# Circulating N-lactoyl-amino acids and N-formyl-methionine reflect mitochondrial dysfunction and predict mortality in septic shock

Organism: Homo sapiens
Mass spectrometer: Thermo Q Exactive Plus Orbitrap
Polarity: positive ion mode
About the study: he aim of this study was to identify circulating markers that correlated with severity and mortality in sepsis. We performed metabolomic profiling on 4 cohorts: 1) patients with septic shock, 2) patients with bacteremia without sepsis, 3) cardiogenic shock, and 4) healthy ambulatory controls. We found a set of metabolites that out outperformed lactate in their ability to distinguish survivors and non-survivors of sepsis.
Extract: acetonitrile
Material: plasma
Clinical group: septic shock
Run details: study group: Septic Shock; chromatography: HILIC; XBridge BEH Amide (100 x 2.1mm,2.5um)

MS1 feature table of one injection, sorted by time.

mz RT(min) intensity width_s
71.657 6.25 1.5e5 20
170.056 6.25 1.3e5 26
750.896 6.27 1.0e6 17
592.452 6.27 8.6e5 11
738.916 6.27 8.0e5 21
668.893 6.27 7.9e5 18
697.914 6.27 7.8e5 18
574.910 6.27 7.7e5 16
520.919 6.27 6.0e5 21
727.436 6.27 5.5e5 21
709.895 6.27 4.4e5 18
520.944 6.27 2.8e5 6
482.906 6.27 2.6e5 18
712.919 6.27 1.3e5 8
128.957 6.29 9.5e5 21
438.916 6.29 7.3e5 20
265.112 6.29 6.1e5 6
504.887 6.29 5.9e5 7
356.913 6.29 5.1e5 18
422.885 6.29 5.0e5 5
251.952 6.29 3.4e5 28
208.939 6.29 2.7e5 3
463.886 6.29 2.7e5 15
378.921 6.29 2.1e5 24
105.008 6.29 1.5e5 3
545.019 6.31 7.5e5 3
503.008 6.31 6.3e5 5
318.900 6.31 5.9e5 3
296.918 6.31 3.8e5 3
340.882 6.31 3.7e5 6
400.903 6.31 3.3e5 8
568.980 6.31 3.2e5 5
128.960 6.31 3.1e5 17
446.846 6.31 2.6e5 7
402.882 6.31 2.4e5 3
585.011 6.31 2.4e5 3
160.133 6.31 1.6e5 13
546.998 6.31 1.5e5 5
424.864 6.31 1.1e5 5
443.013 6.33 9.2e5 4
441.034 6.33 5.9e5 5
353.025 6.33 3.2e5 6
548.978 6.33 2.8e5 4
192.074 6.33 2.6e5 7
209.073 6.33 2.1e5 8
375.006 6.33 2.1e5 7
487.979 6.33 2.0e5 4
396.987 6.33 2.0e5 6
205.068 6.33 1.8e5 8
78.956 6.33 1.5e5 16
654.941 6.33 1.5e5 5
370.999 6.33 1.4e5 8
173.128 6.33 1.2e5 8
247.004 6.33 1.1e5 6
112.087 6.33 1.0e5 15
329.006 6.33 7.5e4 6
845.000 6.33 6.6e4 5
198.085 6.34 1.0e6 7
293.098 6.34 1.0e6 7
673.091 6.34 8.3e5 5
155.043 6.34 7.7e5 6
695.072 6.34 6.7e5 5
717.054 6.34 5.3e5 6
116.071 6.34 5.2e5 4
331.045 6.34 5.0e5 10
151.048 6.34 3.6e5 7
739.036 6.34 3.6e5 6
159.113 6.34 1.9e5 17
260.074 6.34 1.7e5 5
719.054 6.34 1.7e5 6
285.069 6.34 1.0e5 5
292.082 6.34 9.8e4 5
266.094 6.34 8.3e4 5
325.113 6.34 6.6e4 12
696.988 6.34 6.3e4 5
263.074 6.34 5.2e4 5
928.982 6.34 4.9e4 5
389.973 6.34 4.6e4 5
176.103 6.36 4.2e5 7
187.071 6.36 2.9e5 6
189.087 6.36 2.9e5 6
120.066 6.36 1.7e5 21
217.155 6.36 9.0e4 7
263.087 6.36 8.3e4 7
227.064 6.36 7.9e4 6
288.087 6.36 6.3e4 12
262.081 6.36 6.2e4 5
203.103 6.36 6.1e4 5
143.154 6.36 5.1e4 8
376.142 6.38 7.3e5 7
165.051 6.38 3.9e5 11
159.076 6.38 3.6e5 8
346.009 6.38 3.0e5 8
146.117 6.38 1.7e5 16
185.032 6.38 1.5e5 7
367.991 6.38 1.3e5 6
379.149 6.38 1.3e5 8
263.056 6.38 9.8e4 6
261.077 6.38 7.6e4 6
395.117 6.38 7.5e4 10
